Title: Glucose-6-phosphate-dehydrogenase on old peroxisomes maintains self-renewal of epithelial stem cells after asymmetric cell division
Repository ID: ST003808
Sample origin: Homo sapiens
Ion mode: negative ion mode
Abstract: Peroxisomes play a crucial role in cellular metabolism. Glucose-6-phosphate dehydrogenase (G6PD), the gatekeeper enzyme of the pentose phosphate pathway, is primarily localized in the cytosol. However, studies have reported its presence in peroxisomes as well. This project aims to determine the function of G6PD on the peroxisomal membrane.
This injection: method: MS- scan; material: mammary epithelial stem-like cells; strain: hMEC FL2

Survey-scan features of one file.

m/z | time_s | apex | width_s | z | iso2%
417.100 | 22 | 1.1e3 | 20 | - | -
455.100 | 39 | 1.0e4 | 14 | - | -
573.300 | 171 | 2.8e4 | 31 | 1 | 12
485.300 | 174 | 2.4e4 | 28 | 1 | -
484.300 | 174 | 1.6e3 | 17 | - | -
553.300 | 177 | 1.9e3 | 20 | - | -
403.100 | 216 | 1.5e3 | 20 | - | -
573.300 | 258 | 2.0e3 | 28 | - | -
567.300 | 381 | 2.1e3 | 17 | - | -
403.100 | 479 | 1.2e3 | 25 | - | -
403.100 | 524 | 1.1e3 | 17 | - | -
403.100 | 583 | 1.2e3 | 17 | - | -
429.100 | 603 | 1.1e3 | 36 | - | -
773.400 | 622 | 1.2e3 | 17 | - | -
788.400 | 749 | 5.0e3 | 11 | - | -
831.700 | 922 | 3.8e3 | 31 | - | -
401.100 | 936 | 1.3e3 | 28 | - | -
859.700 | 1032 | 2.9e3 | 48 | - | -
567.300 | 1208 | 1.0e3 | 31 | - | -
563.100 | 1225 | 9.2e2 | 25 | - | -
403.100 | 1264 | 9.8e2 | 14 | - | -
521.000 | 1290 | 8.0e2 | 14 | - | -
520.800 | 1371 | 1.4e3 | 53 | - | -
521.000 | 1416 | 1.9e3 | 25 | - | -
452.900 | 1427 | 4.5e2 | 36 | - | -
520.800 | 1444 | 1.0e3 | 20 | - | -
520.900 | 1475 | 1.4e3 | 36 | - | -
520.800 | 1500 | 1.1e3 | 34 | - | -
521.000 | 1545 | 1.1e3 | 53 | - | -
561.100 | 1623 | 1.2e3 | 20 | - | -
401.100 | 1623 | 1.1e3 | 20 | - | -
401.100 | 1674 | 1.3e3 | 31 | - | -
429.100 | 1708 | 1.4e3 | 22 | - | -
401.100 | 1730 | 1.1e3 | 39 | - | -
549.300 | 1769 | 1.1e3 | 17 | - | -
403.100 | 1806 | 1.9e3 | 62 | - | -
401.100 | 1839 | 1.1e3 | 76 | - | -
403.100 | 1848 | 1.6e3 | 14 | - | -
415.100 | 1851 | 1.3e3 | 22 | - | -
403.100 | 1876 | 1.3e3 | 22 | - | -
